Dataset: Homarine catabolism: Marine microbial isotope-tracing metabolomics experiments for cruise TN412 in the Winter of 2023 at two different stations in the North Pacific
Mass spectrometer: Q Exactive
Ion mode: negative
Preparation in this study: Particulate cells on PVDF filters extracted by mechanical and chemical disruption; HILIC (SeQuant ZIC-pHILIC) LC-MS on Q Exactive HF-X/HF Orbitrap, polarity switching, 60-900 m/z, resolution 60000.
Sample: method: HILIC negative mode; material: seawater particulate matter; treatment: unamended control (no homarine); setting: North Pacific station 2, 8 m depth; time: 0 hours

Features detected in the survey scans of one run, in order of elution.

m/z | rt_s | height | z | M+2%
220.916 | 1388 | 5.0e4 | - | -
212.235 | 1389 | 4.7e4 | - | -
61.017 | 1390 | 5.2e5 | - | -
174.941 | 1390 | 6.4e4 | - | -
107.024 | 1391 | 4.7e5 | - | -
214.081 | 1392 | 1.3e5 | - | -
76.990 | 1393 | 3.4e5 | - | -
162.959 | 1393 | 8.8e4 | - | -
228.932 | 1393 | 7.4e4 | - | -
150.959 | 1393 | 6.4e4 | - | -
122.967 | 1394 | 1.0e5 | - | -
241.895 | 1394 | 4.5e4 | - | -
96.027 | 1394 | 4.3e4 | - | -
190.974 | 1395 | 1.2e5 | - | -
314.882 | 1395 | 4.6e4 | - | -
96.008 | 1396 | 3.3e5 | - | -
117.020 | 1396 | 1.5e5 | - | -
174.042 | 1396 | 4.9e4 | - | -
215.057 | 1396 | 4.4e4 | - | -
148.961 | 1397 | 3.7e5 | - | -
134.981 | 1397 | 1.2e5 | - | -
106.016 | 1397 | 4.8e4 | - | -
208.950 | 1397 | 4.5e4 | - | -
61.001 | 1398 | 3.2e5 | - | -
66.017 | 1398 | 5.2e4 | - | -
241.084 | 1398 | 4.7e4 | - | -
80.012 | 1398 | 4.5e4 | - | -
230.105 | 1399 | 5.1e4 | - | -
164.057 | 1399 | 4.9e4 | - | -
115.075 | 1400 | 1.9e5 | - | -
222.930 | 1400 | 8.4e4 | - | -
155.036 | 1400 | 4.9e4 | - | -
235.084 | 1400 | 4.5e4 | - | -
226.073 | 1401 | 5.5e4 | - | -
176.082 | 1401 | 5.4e4 | - | -
206.952 | 1402 | 1.7e5 | - | -
230.068 | 1402 | 5.6e4 | - | -
200.094 | 1402 | 5.5e4 | - | -
98.966 | 1402 | 5.0e4 | - | -
80.024 | 1402 | 4.2e4 | - | -
87.019 | 1403 | 8.8e4 | - | -
80.000 | 1403 | 5.0e4 | - | -
164.082 | 1404 | 7.6e4 | - | -
195.088 | 1404 | 4.5e4 | - | -
94.979 | 1405 | 4.3e5 | - | -
61.027 | 1406 | 6.1e4 | - | -
107.037 | 1406 | 5.4e4 | - | -
203.929 | 1406 | 4.5e4 | - | -
242.105 | 1406 | 4.4e4 | - | -
152.082 | 1406 | 4.3e4 | - | -
122.043 | 1408 | 4.6e4 | - | -
157.011 | 1408 | 4.3e4 | - | -
96.008 | 1409 | 5.2e5 | - | -
93.008 | 1409 | 5.2e5 | - | -
97.040 | 1409 | 5.1e5 | - | -
113.035 | 1409 | 4.9e5 | - | -
114.019 | 1409 | 3.8e5 | - | -
140.046 | 1409 | 3.2e5 | - | -
123.019 | 1409 | 3.0e5 | - | -
138.066 | 1409 | 2.9e5 | - | -
100.003 | 1409 | 1.7e5 | - | -
133.984 | 1409 | 1.1e5 | - | -
149.962 | 1409 | 5.6e4 | - | -
109.941 | 1409 | 4.8e4 | - | -
122.071 | 1409 | 4.7e4 | - | -
230.105 | 1409 | 4.7e4 | - | -
223.083 | 1409 | 4.7e4 | - | -
192.041 | 1409 | 4.6e4 | - | -
139.062 | 1409 | 4.3e4 | - | -
80.013 | 1409 | 4.2e4 | - | -
116.927 | 1410 | 3.1e5 | - | -
110.043 | 1410 | 1.8e5 | - | -
107.060 | 1410 | 4.9e4 | - | -
61.017 | 1411 | 4.8e5 | - | -
96.969 | 1411 | 1.5e5 | - | -
220.916 | 1411 | 6.7e4 | - | -
137.940 | 1411 | 4.3e4 | - | -
61.017 | 1412 | 3.3e5 | - | -
61.004 | 1412 | 6.1e4 | - | -
256.947 | 1412 | 5.5e4 | - | -
265.911 | 1412 | 4.9e4 | - | -
215.010 | 1412 | 4.4e4 | - | -
117.928 | 1414 | 4.6e4 | - | -
121.029 | 1415 | 1.2e5 | - | -
95.979 | 1415 | 4.6e4 | - | -
203.093 | 1415 | 5.5e4 | - | -
162.959 | 1418 | 5.7e4 | - | -
61.998 | 1419 | 9.2e4 | - | -
75.993 | 1420 | 2.9e5 | - | -
144.019 | 1420 | 5.2e4 | - | -
246.100 | 1420 | 4.7e4 | - | -
77.013 | 1420 | 4.6e4 | - | -
283.880 | 1420 | 4.5e4 | - | -
140.965 | 1421 | 1.5e5 | - | -
103.029 | 1421 | 5.0e4 | - | -
255.233 | 1421 | 4.6e4 | - | -
94.979 | 1422 | 4.6e5 | - | -
111.055 | 1422 | 3.5e5 | - | -
117.020 | 1423 | 1.1e5 | - | -
265.910 | 1423 | 4.5e4 | - | -
142.025 | 1425 | 4.4e4 | - | -
94.992 | 1426 | 3.3e5 | - | -
188.046 | 1427 | 4.6e4 | - | -
233.068 | 1427 | 4.6e4 | - | -
245.914 | 1428 | 5.1e4 | - | -
80.013 | 1428 | 5.4e4 | - | -
171.041 | 1428 | 4.9e4 | - | -
112.022 | 1428 | 4.7e4 | - | -
158.072 | 1429 | 5.8e4 | - | -
81.008 | 1429 | 5.4e4 | - | -
83.000 | 1429 | 5.1e4 | - | -
112.027 | 1429 | 4.5e4 | - | -
117.020 | 1430 | 1.1e5 | - | -
61.001 | 1431 | 2.8e5 | - | -
178.073 | 1431 | 5.7e4 | - | -
61.010 | 1431 | 5.2e4 | - | -
90.018 | 1432 | 6.4e4 | - | -
124.003 | 1432 | 5.5e4 | - | -
132.029 | 1432 | 5.5e4 | - | -
142.061 | 1433 | 6.9e4 | - | -
256.947 | 1433 | 5.2e4 | - | -
157.011 | 1433 | 4.8e4 | - | -
94.963 | 1434 | 8.2e4 | - | -
164.057 | 1434 | 4.5e4 | - | -
190.918 | 1435 | 7.0e4 | - | -
68.024 | 1435 | 5.2e4 | - | -
117.029 | 1436 | 5.2e4 | - | -
228.932 | 1438 | 6.5e4 | - | -
233.068 | 1439 | 6.2e4 | - | -
93.020 | 1439 | 5.3e4 | - | -
204.078 | 1439 | 4.8e4 | - | -
84.027 | 1440 | 1.8e5 | - | -
117.020 | 1440 | 1.3e5 | - | -
219.089 | 1440 | 8.0e4 | - | -
61.036 | 1440 | 6.4e4 | - | -
129.055 | 1440 | 4.4e4 | - | -
111.055 | 1440 | 3.7e5 | - | -
101.035 | 1440 | 1.7e5 | - | -
213.074 | 1440 | 1.2e5 | - | -
153.049 | 1440 | 5.1e4 | - | -
109.023 | 1440 | 5.0e4 | - | -
151.025 | 1440 | 5.0e4 | - | -
110.043 | 1441 | 2.6e5 | - | -
214.081 | 1441 | 1.3e5 | - | -
80.013 | 1441 | 7.2e4 | - | -
80.000 | 1441 | 6.8e4 | - | -
106.016 | 1441 | 5.6e4 | - | -
286.889 | 1441 | 5.2e4 | - | -
61.998 | 1442 | 1.0e5 | - | -
141.066 | 1442 | 8.8e4 | - | -
179.046 | 1442 | 4.8e4 | - | -
163.025 | 1442 | 4.3e4 | - | -
245.914 | 1443 | 5.6e4 | - | -
169.061 | 1444 | 8.3e4 | - | -
234.100 | 1445 | 5.2e4 | - | -
203.929 | 1445 | 4.5e4 | - | -
265.910 | 1446 | 6.2e4 | - | -
61.004 | 1446 | 5.3e4 | - | -
256.911 | 1446 | 4.7e4 | - | -
195.088 | 1446 | 4.4e4 | - | -
123.030 | 1447 | 1.1e5 | - | -
174.042 | 1447 | 4.7e4 | - | -
194.068 | 1448 | 4.3e4 | - | -
85.028 | 1449 | 1.2e5 | - | -
280.906 | 1449 | 9.6e4 | - | -
176.065 | 1449 | 5.7e4 | - | -
145.040 | 1449 | 4.7e4 | - | -
110.035 | 1450 | 4.5e5 | - | -
61.036 | 1450 | 5.5e4 | - | -
123.019 | 1451 | 4.7e5 | - | -
117.020 | 1451 | 1.6e5 | - | -
89.023 | 1451 | 1.0e5 | - | -
164.939 | 1451 | 5.7e4 | - | -
131.045 | 1451 | 5.4e4 | - | -
151.033 | 1451 | 4.2e4 | - | -
204.053 | 1452 | 4.7e4 | - | -
61.001 | 1452 | 3.0e5 | - | -
174.078 | 1452 | 5.3e4 | - | -
157.025 | 1452 | 4.5e4 | - | -
115.075 | 1453 | 2.6e5 | - | -
153.041 | 1453 | 6.9e4 | - | -
225.063 | 1453 | 4.3e4 | - | -
138.030 | 1454 | 4.8e5 | - | -
135.019 | 1454 | 2.7e5 | - | -
137.054 | 1454 | 1.1e5 | - | -
168.077 | 1454 | 9.2e4 | - | -
118.004 | 1454 | 7.2e4 | - | -
126.038 | 1454 | 7.0e4 | - | -
215.057 | 1454 | 6.1e4 | - | -
244.904 | 1454 | 5.7e4 | - | -
122.071 | 1454 | 4.7e4 | - | -
294.905 | 1454 | 4.3e4 | - | -
146.046 | 1455 | 5.9e4 | - | -
185.057 | 1455 | 4.8e4 | - | -
123.030 | 1456 | 1.2e5 | - | -
256.911 | 1457 | 6.6e4 | - | -
142.025 | 1458 | 6.4e4 | - | -
138.038 | 1458 | 5.8e4 | - | -
70.029 | 1458 | 5.5e4 | - | -
82.016 | 1458 | 5.1e4 | - | -
